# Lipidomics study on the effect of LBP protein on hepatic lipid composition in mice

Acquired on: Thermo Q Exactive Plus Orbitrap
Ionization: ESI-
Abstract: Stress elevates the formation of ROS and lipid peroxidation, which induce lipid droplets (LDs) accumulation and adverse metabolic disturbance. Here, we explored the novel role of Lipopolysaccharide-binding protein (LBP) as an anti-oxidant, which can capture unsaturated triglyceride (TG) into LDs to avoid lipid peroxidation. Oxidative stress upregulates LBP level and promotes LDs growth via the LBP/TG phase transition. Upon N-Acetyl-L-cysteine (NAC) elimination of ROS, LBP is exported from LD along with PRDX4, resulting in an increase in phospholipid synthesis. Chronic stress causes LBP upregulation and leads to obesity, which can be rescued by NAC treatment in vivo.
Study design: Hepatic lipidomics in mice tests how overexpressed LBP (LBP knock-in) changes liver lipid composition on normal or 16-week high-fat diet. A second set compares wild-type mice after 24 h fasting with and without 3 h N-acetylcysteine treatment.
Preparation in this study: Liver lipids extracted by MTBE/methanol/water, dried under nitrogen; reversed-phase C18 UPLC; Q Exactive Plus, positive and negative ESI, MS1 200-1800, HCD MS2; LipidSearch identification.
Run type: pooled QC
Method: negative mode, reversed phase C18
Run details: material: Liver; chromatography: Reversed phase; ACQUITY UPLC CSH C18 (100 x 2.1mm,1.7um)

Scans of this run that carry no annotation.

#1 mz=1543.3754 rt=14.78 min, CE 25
[85.8049 0.14] [87.6806 0.14] [91.0202 0.56] [102.3745 0.14] [130.0649 0.15] [136.9140 0.15] [149.0078 0.46] [165.0391 0.76] [223.0267 1.00] [294.2224 0.15] [301.5219 0.52] [301.5650 0.34] [446.5381 0.16] [623.8442 0.16] [726.1668 0.17] [1382.5715 0.17]

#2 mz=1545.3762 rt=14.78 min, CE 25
[75.9604 0.03] [78.6670 0.02] [91.0204 0.59] [92.9998 0.12] [93.9946 0.02] [98.2652 0.03] [124.6009 0.02] [149.0077 0.35] [165.0390 0.89] [166.0396 0.11] [168.0414 0.02] [223.0264 1.00] [224.0264 0.16] [226.9086 0.08] [239.0581 0.23] [240.0586 0.03] [279.2298 0.03] [297.0446 0.08] [301.5266 0.04] [301.5605 0.03] [313.0757 0.03] [324.7242 0.02] [378.9998 0.02] [805.3776 0.02] [1137.8812 0.02]

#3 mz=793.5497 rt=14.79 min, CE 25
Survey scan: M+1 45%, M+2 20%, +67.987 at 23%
[87.9235 0.14] [103.9186 0.40] [103.9848 0.07] [110.9335 0.06] [112.9836 0.19] [131.1282 0.07] [131.9777 0.07] [159.9315 0.12] [185.9471 0.09] [248.9587 0.19] [292.7724 0.07] [316.9453 0.11] [415.2373 0.08] [487.3253 0.07] [509.3172 0.35] [513.3068 0.13] [583.3873 0.08] [701.5277 0.09] [703.5475 0.07] [733.5258 0.09] [747.5458 0.42] [748.5425 0.09] [749.5604 0.10] [793.5450 1.00]

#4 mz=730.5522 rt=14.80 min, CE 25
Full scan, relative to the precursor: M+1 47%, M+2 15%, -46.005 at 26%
[78.9172 0.15] [80.9151 1.00] [98.9995 0.02] [144.8989 0.02] [157.8383 0.03] [389.9302 0.03] [558.0520 0.03] [671.4615 0.03] [730.5430 0.05]

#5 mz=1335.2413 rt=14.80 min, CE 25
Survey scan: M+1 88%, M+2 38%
[81.5709 0.45] [301.5255 1.00] [495.3099 0.50] [855.6990 0.48] [1291.7231 0.57]

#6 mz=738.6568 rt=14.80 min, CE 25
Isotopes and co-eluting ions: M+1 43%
[87.0072 0.03] [88.9864 0.05] [89.0227 1.00] [197.2205 0.03] [200.1609 0.02] [229.8554 0.03] [255.2343 0.03] [303.2296 0.04] [474.4474 0.03]

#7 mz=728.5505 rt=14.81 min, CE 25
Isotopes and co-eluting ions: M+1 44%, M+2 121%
[78.9172 1.00] [97.1678 0.03] [108.5702 0.03] [123.5701 0.02] [127.9844 0.02] [301.5215 0.02] [301.5545 0.06]

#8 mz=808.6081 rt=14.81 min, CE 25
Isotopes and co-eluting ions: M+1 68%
[100.9323 0.09] [110.9339 0.10] [115.9189 1.00] [122.9271 0.07] [126.9034 0.35] [158.9737 0.70] [180.9730 0.09] [206.1263 0.08] [308.1925 0.08] [410.1394 0.10]

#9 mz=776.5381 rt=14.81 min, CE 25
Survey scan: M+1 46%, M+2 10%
[126.9032 1.00]

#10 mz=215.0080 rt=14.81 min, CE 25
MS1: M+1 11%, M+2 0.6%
[215.0079 1.00] [215.0468 0.01] [215.0571 0.01] [215.1273 0.01]

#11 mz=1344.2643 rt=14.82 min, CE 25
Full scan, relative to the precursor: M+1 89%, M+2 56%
[87.6531 0.40] [213.8984 0.40] [246.5562 0.41] [257.1748 0.48] [301.5479 1.00] [648.6302 0.70]

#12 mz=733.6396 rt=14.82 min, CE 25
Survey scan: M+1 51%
[83.0234 0.20] [84.0075 1.00] [144.8974 0.19] [342.8076 0.17] [500.6040 0.20] [648.6232 0.45]

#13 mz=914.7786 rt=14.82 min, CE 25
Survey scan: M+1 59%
[101.0954 0.03] [207.9283 0.03] [212.9793 0.03] [265.1212 0.02] [265.1461 1.00] [265.1785 0.04] [269.1009 0.03] [328.6661 0.03] [402.8439 0.03] [449.1270 0.04] [538.5713 0.03] [608.5695 0.04]

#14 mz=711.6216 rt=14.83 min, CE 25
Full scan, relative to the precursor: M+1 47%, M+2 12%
[100.9225 0.77] [105.0935 0.74] [150.1500 1.00] [194.9812 0.82] [412.4714 0.93] [521.8299 0.96] [624.1784 0.92] [650.7537 0.91]

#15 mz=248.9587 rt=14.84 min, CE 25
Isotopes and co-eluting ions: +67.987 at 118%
[112.9838 1.00] [136.9081 0.02] [180.9107 0.08]

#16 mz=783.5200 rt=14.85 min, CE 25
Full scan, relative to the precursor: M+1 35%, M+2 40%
[84.9679 0.13] [103.9186 0.44] [121.8386 0.11] [144.8991 0.11] [175.9187 0.16] [238.9287 0.18] [306.9175 0.18] [499.2886 0.17] [503.2780 0.30] [691.5095 0.13] [723.4995 0.23] [737.5114 0.31] [783.5197 1.00]

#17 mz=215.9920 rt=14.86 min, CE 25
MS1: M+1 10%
[144.0072 0.03] [157.8613 0.01] [215.9916 1.00]

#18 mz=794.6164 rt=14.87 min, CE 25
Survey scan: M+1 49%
[79.8822 0.02] [98.0180 0.03] [103.9192 0.03] [163.8736 0.03] [219.0638 0.07] [229.7673 0.04] [318.8601 0.03] [748.5475 0.05] [764.5663 0.13] [779.5951 1.00] [794.6208 0.58]

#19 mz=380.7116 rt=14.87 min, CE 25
[126.9032 1.00] [380.7116 0.68]

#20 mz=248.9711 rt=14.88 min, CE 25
[112.9838 1.00] [136.9084 0.03] [154.9720 0.02] [180.9108 0.05] [248.9714 0.88]

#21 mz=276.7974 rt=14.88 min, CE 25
[126.9032 0.40] [174.9537 0.01] [276.7972 1.00]

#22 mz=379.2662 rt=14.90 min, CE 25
[146.9597 0.04] [174.9289 0.02] [174.9543 1.00] [242.9418 0.14] [351.6713 0.02]

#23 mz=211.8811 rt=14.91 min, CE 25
[126.9032 1.00] [211.8805 0.19]

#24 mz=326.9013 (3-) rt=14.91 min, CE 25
[80.3810 0.04] [87.6524 0.05] [100.4876 0.05] [102.9470 0.14] [110.9373 0.06] [112.9842 0.05] [122.9489 0.05] [145.7303 0.04] [146.8989 0.06] [146.9366 1.00] [174.9548 0.05] [184.3540 0.05] [190.9257 0.88] [226.9355 0.15] [301.5299 0.07] [458.0704 0.05] [946.2342 0.05]

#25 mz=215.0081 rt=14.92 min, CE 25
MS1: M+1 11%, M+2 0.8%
[215.0079 1.00] [215.0468 0.01] [215.0570 0.01]

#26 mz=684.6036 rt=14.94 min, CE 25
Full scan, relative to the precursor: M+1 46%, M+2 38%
[98.2716 0.74] [110.9400 1.00] [149.2990 0.65] [182.5338 0.67]

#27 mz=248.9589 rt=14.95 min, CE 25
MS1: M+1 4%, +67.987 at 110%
[112.9838 1.00] [136.9080 0.03] [180.9107 0.06]

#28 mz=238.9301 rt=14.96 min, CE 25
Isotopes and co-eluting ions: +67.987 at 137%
[102.9551 1.00] [112.9840 0.10] [126.9032 0.16] [129.1432 0.03] [144.9046 0.04] [195.1020 0.03] [195.1369 0.12] [223.0260 0.20]

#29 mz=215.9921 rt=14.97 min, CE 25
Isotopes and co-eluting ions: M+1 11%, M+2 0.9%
[125.8714 0.01] [144.0070 0.02] [157.8610 0.01] [215.9915 1.00]

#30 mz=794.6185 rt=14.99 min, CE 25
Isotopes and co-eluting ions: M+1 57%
[110.9349 0.03] [192.0624 0.03] [197.9957 0.03] [219.0641 0.04] [230.1913 0.04] [550.0062 0.03] [752.1624 0.03] [764.5727 0.11] [779.5938 1.00] [794.6177 0.69]

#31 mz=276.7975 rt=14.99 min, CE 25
[126.9032 0.38] [174.9549 0.01] [209.0781 0.01] [227.7617 0.01] [227.7847 0.02] [259.0397 0.01] [276.7973 1.00]

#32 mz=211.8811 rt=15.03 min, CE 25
[126.9032 1.00] [211.8808 0.22]

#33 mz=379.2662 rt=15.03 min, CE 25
[146.9594 0.04] [174.9542 1.00] [242.9420 0.16] [351.3333 0.02]

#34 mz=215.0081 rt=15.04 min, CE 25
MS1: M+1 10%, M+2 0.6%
[214.9582 0.01] [215.0079 1.00]

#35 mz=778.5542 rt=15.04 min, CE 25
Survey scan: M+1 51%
[126.9032 1.00]

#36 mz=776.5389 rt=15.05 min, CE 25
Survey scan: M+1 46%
[112.9839 0.26] [126.9033 1.00] [154.9493 0.04] [226.8940 0.09] [226.9202 0.08] [352.3324 0.05] [496.9451 0.04] [561.4630 0.04]

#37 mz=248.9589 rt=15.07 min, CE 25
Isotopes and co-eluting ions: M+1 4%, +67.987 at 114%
[112.9839 1.00] [136.9080 0.03] [180.9105 0.06]

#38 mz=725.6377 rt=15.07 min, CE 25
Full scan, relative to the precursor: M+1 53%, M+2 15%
[83.7276 0.42] [84.4828 0.39] [90.6699 0.41] [228.3600 1.00] [276.9162 0.41] [316.9457 0.54]

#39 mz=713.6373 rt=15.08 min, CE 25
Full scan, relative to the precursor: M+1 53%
[109.9703 0.84] [140.9965 0.88] [437.1006 0.99] [624.0457 0.92] [640.4671 1.00]

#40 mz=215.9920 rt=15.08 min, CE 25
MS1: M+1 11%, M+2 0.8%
[125.8713 0.01] [144.0072 0.03] [157.8608 0.01] [215.9915 1.00]
